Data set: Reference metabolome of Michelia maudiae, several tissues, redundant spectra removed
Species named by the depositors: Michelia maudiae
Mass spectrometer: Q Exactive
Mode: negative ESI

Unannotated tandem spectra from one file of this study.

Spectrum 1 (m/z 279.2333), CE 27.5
Mz 59.013, y 2 | Mz 117.034, y 2 |
Mz 133.065, y 1 | Mz 145.029, y 10 |
Mz 146.032, y 1 | Mz 261.223, y 1 |
Mz 279.233, y 100

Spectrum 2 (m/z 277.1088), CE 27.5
Mz 117.034, y 8 | Mz 119.049, y 100 |
Mz 120.053, y 4 | Mz 145.029, y 16 |
Mz 163.040, y 67 | Mz 164.043, y 3 |
Mz 194.927, y 3 | Mz 277.109, y 29

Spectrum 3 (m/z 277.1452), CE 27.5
Mz 133.029, y 10 | Mz 134.037, y 11 |
Mz 135.045, y 60 | Mz 136.048, y 2 |
Mz 137.024, y 7 | Mz 139.039, y 2 |
Mz 161.024, y 18 | Mz 178.026, y 3 |
Mz 179.035, y 33 | Mz 180.038, y 1 |
Mz 277.145, y 100

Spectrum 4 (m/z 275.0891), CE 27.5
Mz 59.013, y 6 | Mz 61.987, y 100 |
Mz 104.993, y 6 | Mz 192.959, y 2

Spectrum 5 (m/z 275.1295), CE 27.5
Mz 133.029, y 10 | Mz 134.037, y 8 |
Mz 135.044, y 100 | Mz 136.048, y 3 |
Mz 137.024, y 4 | Mz 161.024, y 19 |
Mz 179.035, y 56 | Mz 180.038, y 2 |
Mz 275.129, y 97

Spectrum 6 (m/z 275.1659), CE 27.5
Mz 117.034, y 20 | Mz 119.049, y 48 |
Mz 120.053, y 1 | Mz 121.029, y 11 |
Mz 123.044, y 4 | Mz 133.029, y 2 |
Mz 145.029, y 35 | Mz 146.032, y 1 |
Mz 162.032, y 3 | Mz 163.040, y 20 |
Mz 164.043, y 1 | Mz 275.166, y 100

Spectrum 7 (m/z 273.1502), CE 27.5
Mz 117.034, y 24 | Mz 118.042, y 1 |
Mz 119.049, y 54 | Mz 120.053, y 2 |
Mz 121.029, y 12 | Mz 123.044, y 4 |
Mz 133.029, y 2 | Mz 134.037, y 1 |
Mz 145.029, y 46 | Mz 146.032, y 2 |
Mz 162.032, y 4 | Mz 163.040, y 24 |
Mz 273.150, y 100

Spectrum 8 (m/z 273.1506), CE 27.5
Mz 93.034, y 8 | Mz 117.034, y 1 |
Mz 119.050, y 2 | Mz 134.037, y 1 |
Mz 145.028, y 1 | Mz 159.081, y 15 |
Mz 160.086, y 1 | Mz 163.039, y 1 |
Mz 203.071, y 5 | Mz 204.079, y 6 |
Mz 229.160, y 43 | Mz 230.163, y 3 |
Mz 273.150, y 100

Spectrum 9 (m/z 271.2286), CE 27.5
Mz 59.013, y 1 | Mz 63.023, y 1 |
Mz 65.002, y 2 | Mz 83.013, y 1 |
Mz 93.034, y 2 | Mz 107.013, y 2 |
Mz 109.029, y 1 | Mz 119.049, y 6 |
Mz 125.023, y 1 | Mz 128.027, y 1 |
Mz 136.016, y 1 | Mz 151.003, y 6 |
Mz 165.018, y 1 | Mz 169.014, y 1 |
Mz 177.019, y 1 | Mz 225.223, y 4 |
Mz 241.052, y 1 | Mz 253.217, y 2 |
Mz 269.213, y 1 | Mz 271.228, y 100

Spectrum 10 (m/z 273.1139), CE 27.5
Mz 133.029, y 7 | Mz 134.037, y 5 |
Mz 135.044, y 100 | Mz 136.048, y 3 |
Mz 137.024, y 3 | Mz 161.024, y 11 |
Mz 179.035, y 58 | Mz 273.114, y 94

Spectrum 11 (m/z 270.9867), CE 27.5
Mz 71.013, y 3 | Mz 78.958, y 42 |
Mz 96.969, y 100 | Mz 142.998, y 19 |
Mz 173.009, y 8

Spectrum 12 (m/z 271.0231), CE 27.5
Mz 71.013, y 3 | Mz 78.958, y 40 |
Mz 96.969, y 100 | Mz 142.998, y 18 |
Mz 173.009, y 7

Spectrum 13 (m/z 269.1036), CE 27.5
Mz 87.008, y 100 | Mz 121.029, y 10 |
Mz 166.063, y 66 | Mz 167.066, y 3 |
Mz 181.087, y 46 | Mz 182.090, y 3 |
Mz 269.103, y 20

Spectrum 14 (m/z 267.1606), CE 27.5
Mz 57.033, y 2 | Mz 58.005, y 8 |
Mz 59.013, y 16 | Mz 61.987, y 1 |
Mz 71.013, y 10 | Mz 72.992, y 1 |
Mz 73.028, y 66 | Mz 85.028, y 3 |
Mz 87.008, y 6 | Mz 89.023, y 2 |
Mz 96.959, y 2 | Mz 101.023, y 4 |
Mz 121.029, y 2 | Mz 123.081, y 1 |
Mz 139.075, y 2 | Mz 161.045, y 2 |
Mz 179.055, y 1 | Mz 193.159, y 6 |
Mz 205.159, y 4 | Mz 209.046, y 2 |
Mz 223.170, y 47 | Mz 224.174, y 2 |
Mz 249.149, y 2 | Mz 267.161, y 100

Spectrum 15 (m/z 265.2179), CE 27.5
Mz 59.013, y 6 | Mz 96.959, y 8 |
Mz 163.040, y 1 | Mz 191.034, y 1 |
Mz 247.208, y 1 | Mz 258.149, y 1 |
Mz 265.218, y 100

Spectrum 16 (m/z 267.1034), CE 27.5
Mz 59.013, y 3 | Mz 117.034, y 23 |
Mz 119.049, y 100 | Mz 120.053, y 4 |
Mz 121.029, y 5 | Mz 145.029, y 47 |
Mz 163.040, y 49 | Mz 164.043, y 2 |
Mz 267.103, y 88

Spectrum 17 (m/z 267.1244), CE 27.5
Mz 57.033, y 2 | Mz 59.013, y 100 |
Mz 71.049, y 2 | Mz 87.008, y 4 |
Mz 161.133, y 3 | Mz 207.103, y 2 |
Mz 223.134, y 49 | Mz 224.137, y 3 |
Mz 267.125, y 5

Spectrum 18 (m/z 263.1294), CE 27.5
Mz 59.013, y 6 | Mz 71.013, y 1 |
Mz 85.028, y 1 | Mz 93.034, y 1 |
Mz 106.041, y 1 | Mz 121.029, y 1 |
Mz 133.029, y 15 | Mz 134.037, y 9 |
Mz 135.044, y 22 | Mz 137.024, y 8 |
Mz 139.039, y 3 | Mz 150.031, y 1 |
Mz 161.024, y 27 | Mz 162.028, y 1 |
Mz 178.027, y 2 | Mz 179.035, y 11 |
Mz 180.038, y 1 | Mz 263.129, y 100

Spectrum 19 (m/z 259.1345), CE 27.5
Mz 117.034, y 60 | Mz 118.041, y 3 |
Mz 119.050, y 4 | Mz 121.029, y 65 |
Mz 122.032, y 2 | Mz 123.044, y 22 |
Mz 133.029, y 15 | Mz 134.037, y 6 |
Mz 145.029, y 7 | Mz 149.024, y 2 |
Mz 158.073, y 3 | Mz 162.032, y 29 |
Mz 163.040, y 5 | Mz 215.144, y 3 |
Mz 259.134, y 100

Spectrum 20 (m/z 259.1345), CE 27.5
Mz 117.034, y 17 | Mz 119.049, y 100 |
Mz 120.053, y 4 | Mz 121.029, y 5 |
Mz 145.029, y 33 | Mz 163.040, y 51 |
Mz 164.043, y 2 | Mz 259.134, y 84

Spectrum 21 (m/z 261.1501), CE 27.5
Mz 117.034, y 12 | Mz 118.042, y 1 |
Mz 119.049, y 32 | Mz 120.053, y 1 |
Mz 121.029, y 7 | Mz 123.045, y 2 |
Mz 133.029, y 1 | Mz 145.029, y 24 |
Mz 146.033, y 1 | Mz 162.032, y 2 |
Mz 163.040, y 17 | Mz 164.044, y 1 |
Mz 261.150, y 100

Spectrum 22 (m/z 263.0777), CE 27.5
Mz 59.013, y 100

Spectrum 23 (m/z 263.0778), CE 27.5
Mz 59.013, y 100

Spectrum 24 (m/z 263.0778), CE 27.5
Mz 59.013, y 100

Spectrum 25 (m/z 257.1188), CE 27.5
Mz 117.034, y 13 | Mz 119.049, y 100 |
Mz 120.053, y 5 | Mz 121.029, y 4 |
Mz 145.029, y 26 | Mz 163.040, y 52 |
Mz 164.043, y 3 | Mz 257.119, y 88

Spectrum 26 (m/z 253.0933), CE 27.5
Mz 59.013, y 100 | Mz 161.045, y 6 |
Mz 193.072, y 40

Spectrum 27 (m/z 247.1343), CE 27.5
Mz 59.013, y 2 | Mz 117.034, y 22 |
Mz 119.049, y 61 | Mz 120.053, y 3 |
Mz 121.029, y 13 | Mz 123.044, y 4 |
Mz 133.029, y 3 | Mz 145.029, y 40 |
Mz 146.032, y 2 | Mz 162.032, y 4 |
Mz 163.040, y 26 | Mz 164.043, y 2 |
Mz 184.002, y 2 | Mz 186.956, y 1 |
Mz 247.134, y 100

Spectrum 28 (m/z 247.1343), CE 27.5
Mz 117.034, y 26 | Mz 118.042, y 1 |
Mz 119.049, y 20 | Mz 121.029, y 12 |
Mz 123.044, y 5 | Mz 133.029, y 3 |
Mz 134.037, y 1 | Mz 145.029, y 53 |
Mz 146.032, y 3 | Mz 162.032, y 3 |
Mz 163.040, y 9 | Mz 247.134, y 100

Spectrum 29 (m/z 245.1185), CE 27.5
Mz 117.034, y 22 | Mz 119.049, y 77 |
Mz 120.053, y 4 | Mz 121.029, y 7 |
Mz 123.044, y 2 | Mz 133.029, y 2 |
Mz 145.029, y 45 | Mz 146.032, y 3 |
Mz 163.040, y 37 | Mz 164.043, y 2 |
Mz 245.119, y 100

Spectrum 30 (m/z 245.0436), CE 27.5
Mz 73.028, y 2 | Mz 78.958, y 100 |
Mz 87.008, y 5 | Mz 96.969, y 11 |
Mz 115.003, y 2 | Mz 125.024, y 5 |
Mz 139.039, y 4 | Mz 152.995, y 73 |
Mz 171.006, y 31 | Mz 210.041, y 3 |
Mz 219.051, y 4 | Mz 228.051, y 2 |
Mz 245.043, y 80
